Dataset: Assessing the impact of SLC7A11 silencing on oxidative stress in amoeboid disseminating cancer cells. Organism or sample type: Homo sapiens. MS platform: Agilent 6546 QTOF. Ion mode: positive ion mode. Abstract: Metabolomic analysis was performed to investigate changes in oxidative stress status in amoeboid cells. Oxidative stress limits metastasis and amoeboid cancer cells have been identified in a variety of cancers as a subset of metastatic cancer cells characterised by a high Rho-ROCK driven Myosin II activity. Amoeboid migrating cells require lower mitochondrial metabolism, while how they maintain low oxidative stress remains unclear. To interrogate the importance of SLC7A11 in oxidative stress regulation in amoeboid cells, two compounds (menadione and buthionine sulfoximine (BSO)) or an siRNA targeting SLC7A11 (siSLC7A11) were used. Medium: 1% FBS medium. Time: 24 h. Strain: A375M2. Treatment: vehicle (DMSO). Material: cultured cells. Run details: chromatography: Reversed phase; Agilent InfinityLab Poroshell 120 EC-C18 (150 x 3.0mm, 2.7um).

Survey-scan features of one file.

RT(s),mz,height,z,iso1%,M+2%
61,574.833,9.6e3,-,-,-
61,396.887,5.7e3,-,-,-
62,176.979,8.6e3,-,-,-
64,218.909,8.5e3,-,-,-
64,200.937,7.0e3,-,-,-
64,788.746,5.0e3,-,-,-
67,242.915,5.1e3,-,-,-
69,434.843,1.3e4,-,-,-
69,402.858,6.3e3,-,-,-
69,182.926,5.2e3,-,-,-
70,200.899,5.6e3,-,-,-
71,802.730,5.5e3,-,-,-
71,418.865,5.2e3,-,-,-
73,109.942,7.8e3,-,-,-
73,206.928,5.1e3,-,-,-
74,626.771,8.4e3,-,-,-
75,196.916,1.6e4,-,-,-
75,443.791,9.6e3,-,-,-
75,118.927,7.9e3,-,-,-
75,181.930,5.5e3,-,-,-
76,410.816,7.5e3,-,-,-
76,632.786,5.9e3,-,-,-
76,449.808,5.2e3,-,-,-
77,100.963,5.1e3,-,-,-
77,824.713,4.9e3,-,-,-
77,236.908,4.8e3,-,-,-
78,239.966,1.2e4,-,-,-
78,427.826,1.1e4,-,-,-
78,394.850,7.6e3,-,-,-
78,197.923,5.7e3,-,-,-
78,201.101,5.0e3,-,-,-
79,116.940,3.0e4,-,-,-
79,808.746,5.0e3,-,-,-
80,428.826,2.8e4,-,-,-
80,619.753,8.0e3,-,-,-
81,418.877,8.5e3,-,-,-
81,802.732,7.7e3,-,-,-
83,610.805,1.3e4,-,-,-
84,922.004,1.7e4,-,-,-
84,786.765,9.5e3,-,-,-
84,978.688,5.3e3,-,-,-
85,604.789,1.3e4,-,-,-
85,978.695,5.8e3,-,-,-
87,795.716,5.3e3,-,-,-
87,118.085,5.0e3,-,-,-
88,405.844,1.6e4,-,-,-
88,126.054,7.9e3,-,-,-
88,594.839,7.3e3,-,-,-
89,946.761,7.2e3,-,-,-
90,750.796,5.1e3,-,-,-
91,603.787,7.6e3,-,-,-
93,252.143,1.3e4,1,18,-
93,1122.722,6.6e3,-,-,-
93,128.070,5.0e3,-,-,-
94,757.769,6.9e3,1,34,-
94,728.834,6.0e3,-,-,-
94,1131.672,5.1e3,-,-,-
96,552.855,2.1e4,-,-,-
97,1430.704,5.1e3,-,-,-
98,581.807,2.0e4,-,-,-
99,880.821,7.6e3,-,-,-
99,552.877,5.8e3,-,-,-
100,1109.694,6.1e3,-,-,-
100,419.085,5.4e3,-,-,-
101,904.780,7.9e3,-,-,-
101,1430.689,7.2e3,-,-,-
102,528.896,2.1e4,-,-,-
102,1100.744,2.0e4,-,-,-
102,1080.742,7.4e3,-,-,-
102,103.955,7.0e3,-,-,-
102,1628.631,5.5e3,1,30,-
103,1276.708,1.5e4,-,-,-
103,1254.727,1.3e4,-,-,-
103,1452.669,9.0e3,-,-,-
103,728.817,8.8e3,-,-,-
103,933.731,5.0e3,1,31,-
103,354.937,4.9e3,-,-,-
104,1270.693,8.9e3,-,-,-
104,1056.783,6.5e3,-,-,-
105,112.954,5.9e3,-,-,-
106,902.800,2.5e4,1,11,20
106,110.939,1.1e4,-,-,-
106,704.858,1.1e4,-,-,-
106,376.914,5.3e3,-,-,-
107,353.937,4.9e3,-,-,-
108,1468.636,1.2e4,1,19,20
108,160.964,9.5e3,-,-,-
109,1078.763,2.2e4,1,16,18
109,1102.723,6.5e3,-,-,-
109,1474.648,6.3e3,-,-,-
110,1102.739,5.6e3,-,-,-
110,757.770,5.2e3,-,-,-
111,1094.731,2.2e4,-,-,-
111,1484.603,5.9e3,-,-,-
111,200.956,5.2e3,-,-,-
112,1080.760,5.9e3,-,-,-
113,918.768,2.8e4,-,-,-
113,177.974,1.2e4,-,-,-
113,1644.600,4.9e3,-,-,-
114,198.961,2.6e4,-,-,-
